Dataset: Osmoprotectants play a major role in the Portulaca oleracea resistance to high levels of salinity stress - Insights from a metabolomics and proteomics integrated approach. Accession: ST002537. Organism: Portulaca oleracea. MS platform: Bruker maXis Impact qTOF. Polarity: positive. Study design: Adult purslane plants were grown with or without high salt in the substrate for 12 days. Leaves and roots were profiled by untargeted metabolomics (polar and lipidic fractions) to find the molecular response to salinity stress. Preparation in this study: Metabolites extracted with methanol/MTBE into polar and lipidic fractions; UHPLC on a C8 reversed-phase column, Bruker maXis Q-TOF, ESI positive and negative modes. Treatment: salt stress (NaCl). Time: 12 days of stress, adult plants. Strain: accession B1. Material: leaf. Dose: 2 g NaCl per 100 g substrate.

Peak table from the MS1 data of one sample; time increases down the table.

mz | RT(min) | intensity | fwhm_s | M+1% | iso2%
577.5 | 0.08 | 2.5e3 | 1 | - | -
815.7 | 0.08 | 2.3e3 | 1 | - | -
801.7 | 0.08 | 2.3e3 | 1 | - | -
355.3 | 0.08 | 2.3e3 | 2 | - | -
829.7 | 0.08 | 2.2e3 | 1 | 66 | -
385.2 | 0.08 | 2.2e3 | 2 | - | -
291.2 | 0.08 | 2.0e3 | 2 | - | -
367.3 | 0.08 | 1.9e3 | 2 | - | -
384.2 | 0.08 | 1.5e3 | 2 | - | -
487.4 | 0.08 | 2.9e3 | 2 | - | -
443.3 | 0.08 | 2.6e3 | 2 | - | -
494.6 | 0.08 | 2.5e3 | 2 | - | -
581.4 | 0.08 | 2.5e3 | 2 | - | -
764.2 | 0.08 | 2.3e3 | 2 | - | -
763.2 | 0.08 | 2.2e3 | 2 | - | -
531.4 | 0.08 | 2.2e3 | 2 | - | -
341.3 | 0.08 | 2.2e3 | 2 | - | -
399.2 | 0.08 | 2.2e3 | 2 | - | -
281.1 | 0.08 | 2.1e3 | 1 | - | -
311.3 | 0.08 | 2.0e3 | 1 | - | -
381.3 | 0.08 | 1.9e3 | 1 | - | -
194.1 | 0.08 | 1.8e3 | 2 | - | -
267.2 | 0.08 | 1.7e3 | 2 | - | -
281.2 | 0.08 | 1.6e3 | 2 | - | -
908.3 | 0.08 | 1.6e3 | 2 | - | -
211.1 | 0.08 | 1.6e3 | 2 | - | -
563.5 | 0.09 | 2.7e3 | 2 | - | -
591.5 | 0.09 | 2.7e3 | 2 | - | -
399.3 | 0.09 | 2.6e3 | 2 | - | -
449.3 | 0.09 | 2.5e3 | 2 | - | -
537.3 | 0.09 | 2.4e3 | 2 | - | -
575.4 | 0.09 | 2.3e3 | 2 | - | -
239.2 | 0.09 | 2.3e3 | 4 | - | -
181.1 | 0.09 | 2.2e3 | 3 | - | -
493.3 | 0.09 | 2.2e3 | 2 | - | -
305.2 | 0.09 | 2.1e3 | 2 | - | -
437.2 | 0.09 | 1.9e3 | 2 | - | -
765.2 | 0.09 | 1.9e3 | 1 | - | -
625.4 | 0.09 | 1.8e3 | 2 | - | -
685.4 | 0.09 | 1.6e3 | 1 | - | -
